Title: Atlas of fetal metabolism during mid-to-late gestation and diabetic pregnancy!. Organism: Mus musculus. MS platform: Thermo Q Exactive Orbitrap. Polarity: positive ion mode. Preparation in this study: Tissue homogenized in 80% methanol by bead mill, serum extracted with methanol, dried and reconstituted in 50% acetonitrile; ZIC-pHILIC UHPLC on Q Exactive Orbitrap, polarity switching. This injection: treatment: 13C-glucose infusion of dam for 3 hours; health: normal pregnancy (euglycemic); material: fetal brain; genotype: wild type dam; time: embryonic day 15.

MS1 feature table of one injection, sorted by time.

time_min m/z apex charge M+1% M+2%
17.27 180.904 4.3e3 - - -
17.27 508.002 3.9e3 - - -
17.27 161.092 3.4e3 - - -
17.32 536.862 7.2e3 - - -
17.32 437.898 5.9e3 - - -
17.32 83.061 4.3e3 - - -
17.32 268.190 4.1e3 - - -
17.38 374.902 3.0e4 - - -
17.38 120.024 1.4e4 - - -
17.38 212.139 1.2e4 - - -
17.38 199.996 9.7e3 - - -
17.38 102.013 7.2e3 - - -
17.38 299.956 3.6e3 - - -
17.44 126.053 1.7e4 - - -
17.44 212.069 6.8e3 - - -
17.44 462.881 4.4e3 - - -
17.44 179.010 4.0e3 - - -
17.44 156.138 3.9e3 - - -
17.50 219.982 3.4e4 - - -
17.50 438.839 9.2e3 - - -
17.50 118.073 4.5e3 - - -
17.50 186.045 4.4e3 - - -
17.56 422.863 1.6e4 - - -
17.56 196.967 8.6e3 - - -
17.56 167.046 4.3e3 - - -
17.56 354.035 4.0e3 - - -
17.56 205.118 3.4e3 - - -
17.61 120.972 4.0e4 - - -
17.61 296.925 3.0e4 - - -
17.61 136.950 1.6e4 - - -
17.61 240.918 6.3e3 - - -
17.61 118.091 4.4e3 - - -
17.61 214.180 4.1e3 - - -
17.61 206.139 3.5e3 - - -
17.67 218.895 9.8e3 - - -
17.67 198.961 5.9e3 - - -
17.67 180.904 3.9e3 - - -
17.73 162.929 3.3e4 - - -
17.73 195.982 2.7e4 - - -
17.73 340.915 2.5e4 - - -
17.73 262.937 1.1e4 - - -
17.73 384.904 8.8e3 - - -
17.73 215.973 8.1e3 - - -
17.73 222.946 7.0e3 - - -
17.73 278.927 6.6e3 - - -
17.73 266.914 6.3e3 - - -
17.73 288.195 3.7e3 - - -
17.79 186.944 7.5e4 1 11 14
17.79 256.058 3.4e4 - - -
17.79 203.955 2.9e4 - - -
17.79 296.051 1.5e4 - - -
17.79 340.040 1.1e4 - - -
17.79 524.856 1.0e4 - - -
17.79 378.873 1.0e4 - - -
17.79 306.928 8.7e3 - - -
17.79 462.856 8.0e3 - - -
17.79 458.885 7.9e3 - - -
17.79 204.922 5.8e3 - - -
17.79 544.803 5.7e3 - - -
17.79 121.973 5.4e3 - - -
17.79 171.088 4.8e3 - - -
17.79 240.170 4.7e3 - - -
17.79 335.157 4.5e3 - - -
17.79 271.226 4.1e3 - - -
17.79 300.910 3.8e3 - - -
17.79 161.998 3.7e3 - - -
17.85 202.921 7.3e4 - - -
17.85 226.936 5.4e4 1 10 13
17.85 164.930 3.7e4 - - -
17.85 218.948 2.8e4 - - -
17.85 362.897 2.3e4 - - -
17.85 406.886 1.8e4 - - -
17.85 186.912 1.5e4 - - -
17.85 166.975 1.1e4 - - -
17.85 284.919 1.0e4 - - -
17.85 528.829 8.6e3 - - -
17.85 384.879 8.5e3 - - -
17.85 490.868 7.4e3 - - -
17.85 146.925 6.4e3 - - -
17.85 608.839 6.2e3 - - -
17.85 280.910 5.8e3 - - -
17.85 264.933 5.2e3 - - -
17.91 268.893 4.3e4 - - -
17.91 308.885 2.3e4 - - -
17.91 226.904 1.8e4 - - -
17.91 328.909 1.2e4 - - -
17.91 362.022 1.1e4 - - -
17.91 212.052 1.1e4 - - -
17.91 306.901 9.1e3 - - -
17.91 450.849 7.3e3 - - -
17.91 596.833 7.1e3 - - -
17.91 424.022 6.7e3 - - -
17.91 396.874 6.6e3 - - -
17.91 512.851 6.3e3 - - -
17.91 153.091 4.5e3 - - -
17.96 212.091 7.8e4 - - -
17.96 206.943 3.8e4 - - -
17.96 292.907 3.8e4 - - -
17.96 250.932 2.8e4 - - -
17.96 180.964 2.8e4 - - -
